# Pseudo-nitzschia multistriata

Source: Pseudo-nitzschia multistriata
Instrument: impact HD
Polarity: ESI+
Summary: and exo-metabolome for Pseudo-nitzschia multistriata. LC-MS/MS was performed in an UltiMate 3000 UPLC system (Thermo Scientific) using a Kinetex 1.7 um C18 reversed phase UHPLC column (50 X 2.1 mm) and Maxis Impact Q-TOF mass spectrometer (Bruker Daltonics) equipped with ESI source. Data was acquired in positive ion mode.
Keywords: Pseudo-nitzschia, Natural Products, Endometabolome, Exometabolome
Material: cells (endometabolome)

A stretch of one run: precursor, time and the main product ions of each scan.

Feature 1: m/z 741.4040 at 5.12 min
184.050 510
194.979 245
459.213 83
533.248 169
534.257 119
551.324 75
592.268 372
593.273 629
594.275 219
595.273 51
597.486 59
603.539 75
739.478 65
741.405 999

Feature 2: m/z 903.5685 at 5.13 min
503.239 150
521.252 106
537.246 197
538.253 434
539.256 144
565.242 410
566.247 172
581.275 136
607.254 256
625.265 999
626.270 417
885.556 207
886.563 156
903.568 668

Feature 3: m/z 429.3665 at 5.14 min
135.050 49
137.067 61
149.068 119
163.086 202
165.065 999
166.069 94
167.045 63
175.088 75
177.066 212
187.087 54
191.084 157
205.101 152
219.118 100
429.364 133

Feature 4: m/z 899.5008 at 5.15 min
503.239 152
521.254 81
537.247 252
538.255 378
539.255 84
565.243 403
566.245 116
581.273 121
607.255 204
625.266 999
626.269 277
885.558 251
886.560 81
899.503 122

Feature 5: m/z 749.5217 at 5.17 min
86.059 9
115.008 10
146.955 15
184.049 308
237.201 15
311.245 34
312.254 11
495.288 267
496.291 63
497.292 11
521.448 9
577.514 13
578.525 11
749.520 999

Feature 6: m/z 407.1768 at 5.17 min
179.044 27
225.086 27
299.177 40
407.175 999

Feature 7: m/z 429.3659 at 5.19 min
137.066 89
149.068 143
163.086 211
165.065 999
166.069 124
175.087 93
177.066 281
187.087 42
191.083 249
205.101 215
219.117 93
233.135 52
247.152 47
429.368 104

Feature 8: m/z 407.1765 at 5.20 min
152.932 45
193.067 23
407.176 999

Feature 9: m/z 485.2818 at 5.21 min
85.065 26
95.049 28
98.949 71
109.066 46
154.984 74
239.220 42
247.040 52
295.135 22
311.245 113
313.262 999
314.264 156
315.271 30

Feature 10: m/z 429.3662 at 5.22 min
135.050 73
137.065 88
139.046 76
149.067 240
151.049 58
163.088 115
165.065 999
166.069 179
175.089 49
177.067 193
191.083 201
203.086 56
205.100 120
219.117 100

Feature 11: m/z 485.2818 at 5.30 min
85.064 32
98.950 44
121.070 30
154.983 104
172.999 43
237.090 30
239.220 52
247.041 34
257.230 30
311.249 75
312.253 33
313.261 999
314.264 207
315.267 38

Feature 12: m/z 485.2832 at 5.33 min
98.949 73
123.086 29
154.984 144
172.996 56
239.215 28
247.039 23
311.246 71
312.252 21
313.262 999
314.266 242
315.269 34
483.256 31

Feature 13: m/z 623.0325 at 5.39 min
289.932 110
290.916 98
331.939 103
393.961 166
413.970 192
415.964 163
455.982 172
457.976 111
475.990 218
477.984 248
540.002 682
541.007 109
558.013 278
623.032 999

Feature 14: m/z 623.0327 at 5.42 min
247.915 89
331.944 92
351.950 150
393.960 358
413.971 99
415.965 146
455.982 276
475.983 178
477.984 369
540.001 999
541.007 159
558.015 439
621.405 93
623.031 844

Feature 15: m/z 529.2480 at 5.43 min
95.051 70
123.008 51
124.908 81
133.070 55
181.059 66
198.952 999
209.058 52
216.963 170
307.099 71
435.177 117
437.196 868
438.203 117
527.239 60
529.245 312

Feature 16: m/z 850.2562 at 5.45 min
167.030 90
223.043 221
284.994 182
285.996 86
299.047 395
355.060 999
356.060 230
357.058 202
359.019 414
360.019 136
371.093 302
372.090 93
373.088 102
429.083 245

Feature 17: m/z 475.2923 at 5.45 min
162.950 37
195.075 48
251.029 999
252.034 62
253.034 82
307.096 782
308.102 187
314.266 38
363.163 620
364.165 163
419.213 30
473.334 69
473.390 31

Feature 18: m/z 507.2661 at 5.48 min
109.067 55
176.968 375
194.981 999
257.230 56
269.025 163
311.240 50
313.260 826
314.266 146
315.271 50
319.177 45
339.279 54
415.213 133
433.226 65
507.267 459

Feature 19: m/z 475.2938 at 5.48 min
174.991 32
179.045 48
251.030 999
252.033 148
307.097 816
308.100 200
363.163 655
364.170 107
365.172 43
417.220 30
419.232 42
419.259 39
420.230 29
473.340 70

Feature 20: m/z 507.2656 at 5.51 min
176.968 384
177.971 67
194.982 809
269.024 170
311.244 78
313.261 999
314.265 130
415.217 153
433.226 56
489.258 106
505.265 190
505.324 76
505.385 66
507.263 573

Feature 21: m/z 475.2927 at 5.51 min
91.018 28
147.089 34
174.989 36
251.029 999
252.035 117
253.035 43
269.042 36
293.056 32
307.096 700
308.097 168
363.163 609
364.165 109
419.231 60
473.335 46

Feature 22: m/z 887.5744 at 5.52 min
531.235 168
548.238 58
549.244 101
559.231 141
591.260 999
592.264 420
593.269 70
608.265 137
609.271 507
610.275 222
611.269 50
869.558 75
870.564 65
887.571 220

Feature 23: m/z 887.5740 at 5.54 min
531.237 187
548.237 33
549.248 167
559.236 126
590.250 69
591.259 999
592.263 337
593.267 111
608.263 198
609.270 554
610.274 294
869.562 78
870.566 68
887.569 196

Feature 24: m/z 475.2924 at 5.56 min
105.037 47
123.012 40
125.066 51
233.016 40
251.029 837
252.033 137
253.036 39
269.044 86
307.096 999
308.102 153
313.266 40
363.163 531
364.168 189
365.170 49

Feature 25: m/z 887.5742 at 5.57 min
531.236 134
532.243 55
549.247 112
559.233 108
560.237 51
591.260 999
592.263 416
593.266 88
608.264 159
609.270 515
610.274 196
869.561 74
870.565 50
887.575 155

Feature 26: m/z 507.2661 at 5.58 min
123.009 33
176.968 282
193.060 33
194.981 999
269.024 132
289.166 38
313.260 656
314.262 76
391.235 33
415.212 103
433.229 44
434.227 42
505.310 49
507.266 301

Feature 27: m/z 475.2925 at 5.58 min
147.090 29
174.993 28
175.088 26
237.095 35
251.029 999
252.035 125
307.096 736
308.098 79
349.151 27
363.162 480
364.166 63
419.217 36
473.339 64

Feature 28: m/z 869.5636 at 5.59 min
239.071 58
399.236 52
488.203 56
591.258 999
592.263 409
593.268 170
867.585 50
869.565 976

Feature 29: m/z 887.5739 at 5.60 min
531.237 153
532.240 43
549.246 125
559.232 109
560.235 41
591.259 999
592.262 403
593.265 81
608.261 160
609.269 515
610.273 183
869.562 75
870.562 50
887.575 171

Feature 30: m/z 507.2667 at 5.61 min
176.967 294
194.981 999
195.984 88
254.231 135
282.263 68
311.247 81
313.262 899
314.268 89
353.256 77
415.219 122
433.226 82
505.276 61
505.343 103
507.265 526
